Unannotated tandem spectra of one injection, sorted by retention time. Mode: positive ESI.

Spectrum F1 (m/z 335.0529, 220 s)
strong (>30%): 335.053
medium (5-30%): 110.066 119.088 145.026 184.018 225.042 230.148 232.052 256.146 285.062 291.028 296.137 317.217 324.145 333.257
weak (<5%): 115.040 124.075 125.060 134.012 199.146 271.115 273.098 287.092 287.149 310.683 322.087 325.142 333.203

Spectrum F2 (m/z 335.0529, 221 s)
strong (>30%): 335.057
medium (5-30%): 190.110 197.075 199.029 202.065 212.131 235.003 240.877 249.161 252.937 262.946 271.956 273.155 276.154 281.094 290.173 296.156 309.951 324.149 330.923
weak (<5%): 176.999 184.076 205.082 255.116 280.160 331.230

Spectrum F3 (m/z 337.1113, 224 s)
strong (>30%): 152.072 169.985 178.868 179.001 209.019 216.996 232.905 255.114 257.037 277.142 281.878 284.268 286.075 290.114 292.061 310.924 313.194 314.170 315.287 318.264 321.060 321.215 324.149 329.173 332.778

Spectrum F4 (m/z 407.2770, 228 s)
strong (>30%): 99.079 101.062 167.078 231.162 243.063 251.051 253.194 265.080 277.210 279.045 292.883 307.240 325.257 335.229 353.250 357.231 361.021 371.261 389.273 391.291
medium (5-30%): 112.087 133.100 213.128 243.132 263.187 311.236 358.180 387.202

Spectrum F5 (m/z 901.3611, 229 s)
strong (>30%): 901.363
medium (5-30%): 145.031 149.063 177.053 178.056 199.043 257.095 261.096 288.136 318.100 403.041 460.106 518.576 538.603 592.773 606.639 622.018 630.685 664.650 665.444 700.327 738.158 763.292 763.332 764.174 834.883 843.061 855.216

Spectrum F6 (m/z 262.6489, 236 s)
strong (>30%): 224.128 242.135
medium (5-30%): 81.946 121.103 122.106 137.055 144.062 147.113 150.060 160.055 162.078 174.095 189.079 194.053 196.097 204.109 205.095 206.112 215.117 221.078 224.091 227.122 233.128 236.130 245.095 246.241 251.143 261.106

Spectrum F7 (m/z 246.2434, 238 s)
strong (>30%): 246.245
medium (5-30%): 88.077 106.089 167.024 207.992 227.188 228.236 230.852 231.013
weak (<5%): 159.083 169.103 171.034 180.175 184.204 189.005

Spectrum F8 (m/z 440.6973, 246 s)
strong (>30%): 145.026 177.056
medium (5-30%): 98.061 130.098 146.034 149.059 178.064 199.998 206.893 217.028 237.080 250.040 265.147 271.127 325.070 325.106 337.251 339.212 353.359 373.881 396.187 402.294 419.219 424.288 428.886 433.164 438.184 439.183

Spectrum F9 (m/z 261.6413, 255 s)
strong (>30%): 241.128
medium (5-30%): 93.066 106.960 109.100 139.039 147.118 158.065 159.119 169.070 174.097 176.078 182.098 195.107 199.129 205.101 207.055 214.113 217.078 222.105 223.114 232.122 238.011 238.078 240.117 248.130 249.127 250.131 259.141

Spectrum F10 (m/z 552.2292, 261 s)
strong (>30%): 395.227 413.237 431.251 493.199 511.207 529.214
medium (5-30%): 79.055 135.124 158.084 163.135 255.093 279.123 349.276 369.121 370.932 389.078 396.221 419.233 424.113 432.250 463.683 494.201 502.320 530.228 531.204 531.256 549.246 549.380

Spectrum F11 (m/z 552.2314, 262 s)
strong (>30%): 413.236 493.193 511.203 529.214 530.223
medium (5-30%): 395.223 397.240 414.239 429.236 431.245 432.248 512.213 513.191 513.222 531.225 547.239
weak (<5%): 82.076 154.935 249.085 251.091 464.061 469.146 494.199 523.122 550.218

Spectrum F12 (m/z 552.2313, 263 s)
strong (>30%): 413.238 511.200 529.216
medium (5-30%): 395.226 396.243 414.241 415.246 431.246 471.066 493.191 512.209 513.172 529.145 530.221 531.220 547.218
weak (<5%): 163.145 210.151 272.988 307.130 329.038 387.204 429.131 432.246 454.186 511.013 514.254 550.217

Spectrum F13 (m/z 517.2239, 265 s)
strong (>30%): 142.938 517.221
medium (5-30%): 76.038 144.937 180.101 218.097 239.089 353.082 357.285 379.183 488.224 509.178 514.384 515.393
weak (<5%): 109.083 150.897 160.951 162.135 211.150 214.911 236.153 284.117 402.347 429.083 461.267 473.993 476.865

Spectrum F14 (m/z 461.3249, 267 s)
strong (>30%): 461.323
medium (5-30%): 116.070 130.017 162.110 166.995 181.058 189.062 197.024 241.200 248.155 253.222 279.239 300.853 317.128 317.186 349.093 372.072 378.319 381.799 386.654 391.064 409.271 416.159 433.514 438.015 458.308 458.817 459.331

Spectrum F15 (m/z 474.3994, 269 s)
strong (>30%): 357.282 358.284 474.394
medium (5-30%): 135.116 147.116 161.135 163.159 186.085 189.159 193.198 195.139 203.178 205.161 207.132 257.225 299.141 327.165 349.217 361.098 375.290 400.939 408.993 417.082 418.754 419.388 437.344 451.990 453.165

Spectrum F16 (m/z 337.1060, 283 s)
strong (>30%): 337.104
medium (5-30%): 169.937 172.906 180.111 223.108 246.972 256.912 261.086 289.042 316.141 321.016 333.224 335.222
weak (<5%): 150.043 160.048 267.208 316.805 317.083 322.266 331.251

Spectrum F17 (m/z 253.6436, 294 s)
strong (>30%): 215.118 224.125 233.130
medium (5-30%): 77.039 140.067 146.072 152.086 153.058 157.082 159.112 172.106 173.134 186.101 196.113 202.114 210.126 211.987 217.116 229.044 235.100 242.129 244.267
weak (<5%): 81.070 145.102 171.116 185.103 215.077 251.136

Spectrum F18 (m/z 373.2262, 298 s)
strong (>30%): 337.204 373.226
medium (5-30%): 97.098 125.042 165.125 221.153 229.131 243.086 243.944 254.112 255.128 261.104 269.078 277.133 281.246 285.136 293.057 297.129 299.077 319.182 326.925 353.171 354.330 355.219 355.261 357.247 364.764 371.184

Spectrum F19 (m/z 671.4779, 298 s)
strong (>30%): 373.227 671.482
medium (5-30%): 337.204 355.216 356.222 374.231 391.241
weak (<5%): 338.211 375.231

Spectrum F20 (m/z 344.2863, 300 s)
strong (>30%): 85.028 344.282
medium (5-30%): 86.105 95.092 133.110 145.108 163.074 183.173 215.107 236.160 285.205 325.257 330.012 337.253
weak (<5%): 89.045 95.018 111.038 129.055 144.085 198.073 224.106 241.112 256.896 257.883 298.185 301.221 327.240 340.150

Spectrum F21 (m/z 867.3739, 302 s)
strong (>30%): 453.168
medium (5-30%): 437.192 454.170 455.170

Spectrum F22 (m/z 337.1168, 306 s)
strong (>30%): 144.991 159.081 179.065 201.004 218.093 219.869 221.877 227.059 233.794 239.896 253.101 260.915 277.098 280.269 289.167 290.153 293.219 300.898 306.711 327.113 335.154

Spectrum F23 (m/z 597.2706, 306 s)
strong (>30%): 162.058 190.054 208.063 355.263 597.272
medium (5-30%): 146.058 175.137 197.169 209.064 213.155 227.143 232.978 238.112 239.020 245.041 252.123 264.097 292.978 297.126 301.147 305.125 311.136 337.250 345.106 355.222 489.009 506.106 511.979

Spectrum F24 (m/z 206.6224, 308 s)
strong (>30%): 195.116
medium (5-30%): 90.945 95.085 99.043 125.054 137.996 139.002 141.021 153.085 155.043 158.099 159.034 160.075 167.106 172.102 176.077 177.103 181.119 185.093 186.111 189.044 196.180 197.132 200.022 201.076 202.975 204.124 205.048

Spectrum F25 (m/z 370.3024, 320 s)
strong (>30%): 85.028 268.267
medium (5-30%): 95.086 99.989 109.064 110.106 114.892 127.989 141.027 177.023 195.014 209.196 217.912 231.070 279.251 283.030 285.999 287.067 293.006 307.784 313.840 317.009 332.225 337.250 359.190 360.002 368.240 368.268

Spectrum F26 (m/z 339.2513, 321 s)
strong (>30%): 337.105 337.238 339.254
medium (5-30%): 91.024 108.850 131.067 164.117 170.964 173.006 195.087 198.124 201.013 203.025 247.116 261.034 265.129 270.091 283.172 297.229 302.001 311.133 312.969 317.204 321.995 325.703 327.732 330.703 336.064

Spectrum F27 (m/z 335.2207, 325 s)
strong (>30%): 335.220
medium (5-30%): 95.050 149.011 151.095 192.897 213.064 235.094 238.018 247.032 247.158 290.106 300.915 318.295 326.171 333.268
weak (<5%): 133.970 265.108 316.944 333.206

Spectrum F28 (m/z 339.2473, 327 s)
strong (>30%): 337.103 339.250
medium (5-30%): 163.081 179.023 201.048 204.054 211.066 217.198 220.144 225.074 237.114 239.912 242.964 253.006 260.915 265.220 268.882 277.091 286.890 287.698 297.977 308.704 315.139 316.273 317.772 323.233 336.147 337.235

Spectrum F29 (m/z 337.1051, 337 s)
strong (>30%): 337.103
medium (5-30%): 134.910 200.072 214.088 242.125 251.106 258.137 261.110 286.003 335.184 335.227
weak (<5%): 76.035 169.086 187.065 210.164 240.103 241.999 254.125 264.927 276.814 280.139 310.886

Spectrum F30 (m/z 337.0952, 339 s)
strong (>30%): 98.984 107.084 133.087 153.130 159.121 173.131 174.989 200.074 212.076 212.109 241.002 282.151 313.923 315.935 317.301 335.189 335.290
medium (5-30%): 80.947 155.014 189.094 197.044 205.018 234.144 243.099 246.915 283.121 308.015 310.135

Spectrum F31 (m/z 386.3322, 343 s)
strong (>30%): 85.030 367.334 386.327
medium (5-30%): 86.035 109.103 117.093 131.084 133.067 135.116 145.024 162.142 163.151 176.053 177.052 241.004 251.125 256.217 259.232 261.014 317.974 327.261 349.087 357.199 359.766 362.149 368.333 384.293 384.328

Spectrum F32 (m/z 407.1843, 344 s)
strong (>30%): 407.180
medium (5-30%): 111.040 111.081 136.928 148.059 149.064 164.992 197.015 359.246 370.278 372.031 387.023 387.285
weak (<5%): 117.994 151.079 180.004 192.040 299.185 337.150 337.234 345.193 361.209 368.978 369.060 375.027 385.036 388.248 405.268

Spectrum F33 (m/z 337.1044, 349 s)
strong (>30%): 337.104
medium (5-30%): 83.086 187.113 271.131 328.081
weak (<5%): 167.005 189.015 201.154 207.101 231.215 236.122 241.046 249.185 253.047 254.143 264.243 272.937 308.912 317.109 319.906 320.247 335.144 335.214

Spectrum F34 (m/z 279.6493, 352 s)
strong (>30%): 81.070 86.096 95.089 104.107 109.097 111.115 136.929 149.015 151.139 154.940 158.004 158.040 165.124 167.040 172.953 179.140 183.978 184.055 190.965 210.978 228.975 240.108 244.025 245.223 246.995 264.239 272.141
medium (5-30%): 131.005

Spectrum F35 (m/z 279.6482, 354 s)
strong (>30%): 95.085 104.104 136.931 184.069 198.965 240.101 260.261 261.116 263.238
medium (5-30%): 84.089 97.104 111.105 112.990 119.088 131.007 154.946 161.140 172.956 190.960 193.160 207.172 209.969 215.939 219.213 229.993 238.005 262.983 266.128

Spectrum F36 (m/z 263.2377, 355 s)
strong (>30%): 109.103 245.230 263.240
medium (5-30%): 81.069 95.084 111.074 121.107 123.116 128.988 136.122 145.074 149.102 149.134 150.139 164.151 175.054 180.185 189.161 195.171 207.012 213.979 221.156 224.105 227.096 234.911 239.152 245.202 246.229

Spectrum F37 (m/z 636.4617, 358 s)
strong (>30%): 337.206 355.213
medium (5-30%): 261.100 319.197 338.212 343.221 356.223 373.228 636.467
weak (<5%): 341.193 374.231

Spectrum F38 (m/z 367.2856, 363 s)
strong (>30%): 131.987 157.100 165.167 238.992 239.961 260.854 264.237 272.050 272.944 285.149 292.108 316.919 321.119 322.026 331.218 337.202 349.208 354.336 355.985 365.144 365.255 365.294

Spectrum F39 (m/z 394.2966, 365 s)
strong (>30%): 394.298
medium (5-30%): 85.028 87.056 99.988 119.085 126.020 141.020 155.007 156.075 168.102 221.932 234.994 249.906 271.933 278.215 297.065 308.281 315.230 332.206 334.118 337.206 337.889 353.203 359.277 367.929 374.233 375.232 379.315

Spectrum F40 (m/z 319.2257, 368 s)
strong (>30%): 319.228
medium (5-30%): 123.078 149.002 155.090 165.992 184.070 221.144 228.887 252.004 263.743 267.758 275.157 277.165 292.959 295.703
weak (<5%): 167.019 171.124 240.082 314.819

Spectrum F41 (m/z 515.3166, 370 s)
strong (>30%): 104.107 146.981 459.250 515.318
medium (5-30%): 125.002 130.125 180.046 184.066 199.932 203.120 267.058 277.865 292.852 312.247 313.268 318.669 329.654 386.280 413.283 435.132 440.303 449.205 455.075 479.274 484.547 491.219 496.337 504.742

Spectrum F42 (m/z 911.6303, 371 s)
strong (>30%): 911.628
medium (5-30%): 101.074 104.107 198.050 328.860 438.193 459.256 463.303 503.226 515.319 518.327 520.145 529.291 619.225 621.343 655.365 658.355 907.673
weak (<5%): 180.928 184.070 299.052 370.190 456.224 502.797 518.244 605.051 711.935 769.701

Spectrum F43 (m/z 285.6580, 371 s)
strong (>30%): 134.102 140.114 146.017 149.010 151.042 154.938 173.936 204.982 210.965 213.949 216.974 217.073 237.068 245.194 246.978 263.870 265.106 267.239 268.306 275.158 276.780

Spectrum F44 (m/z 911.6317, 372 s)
strong (>30%): 911.631
medium (5-30%): 104.108 105.112 184.070 339.191 374.215 385.193 425.276 428.216 460.269 520.099 564.150 566.257 602.041 605.147 609.553 612.253 628.340 840.219
weak (<5%): 361.121 414.224 489.160 496.332 518.333 611.640 657.249 796.487 909.564

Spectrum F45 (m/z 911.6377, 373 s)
strong (>30%): 104.107 120.083 149.129 180.099 199.183 215.135 230.101 283.210 330.172 334.013 343.193 357.244 385.179 410.240 425.214 474.275 516.256 518.321 597.127 611.266 617.289 649.630 650.589 669.731 727.254 742.825 751.987 892.816

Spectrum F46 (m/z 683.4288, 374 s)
strong (>30%): 683.437
medium (5-30%): 104.109 156.072 162.945 213.131 243.061 364.149 370.284 387.966 429.190 431.308 431.810 441.265 446.320 461.122 462.712 501.777 509.307 522.212 557.302 593.846 598.349 622.510 634.221 655.983 681.422
weak (<5%): 213.025 570.804

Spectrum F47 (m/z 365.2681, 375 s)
strong (>30%): 365.268
medium (5-30%): 123.109 252.083 264.266
weak (<5%): 82.089 86.095 166.039 177.087 184.065 235.086 316.043 317.191 329.091 339.214 339.892 347.263 353.947 356.241 363.156 363.277 363.340 363.667

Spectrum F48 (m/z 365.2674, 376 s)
strong (>30%): 365.269
weak (<5%): 105.002 105.847 117.068 155.146 158.927 193.017 228.970 250.998 272.936 300.254 325.219 325.683 327.263 345.328 349.312 363.153

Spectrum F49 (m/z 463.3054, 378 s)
strong (>30%): 463.305
weak (<5%): 107.083 123.116 127.035 130.078 141.067 148.067 178.059 187.093 209.072 216.977 273.111 275.203 292.291 311.135 325.294 337.162 345.234 353.203 353.782 358.225 378.203 392.212 400.182 425.199 428.232 437.194 438.652

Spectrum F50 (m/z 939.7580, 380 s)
strong (>30%): 339.222 357.232 639.490 640.492
medium (5-30%): 321.211 340.225 345.239 358.235 375.243 641.496

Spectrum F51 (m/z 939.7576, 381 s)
strong (>30%): 339.222 357.233 639.490 640.493
medium (5-30%): 321.214 340.224 345.238 358.235 375.243 641.496
weak (<5%): 376.244

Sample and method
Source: Homo sapiens
Mass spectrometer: impact
Sample: clinical group: healthy; extract: ethanol-water (9:1); time: day 18; method: C18 reverse phase, ESI positive, Maxis Impact HD; material: feces
Title: Malawi Legume Study
Tags: Stool, metabolomics
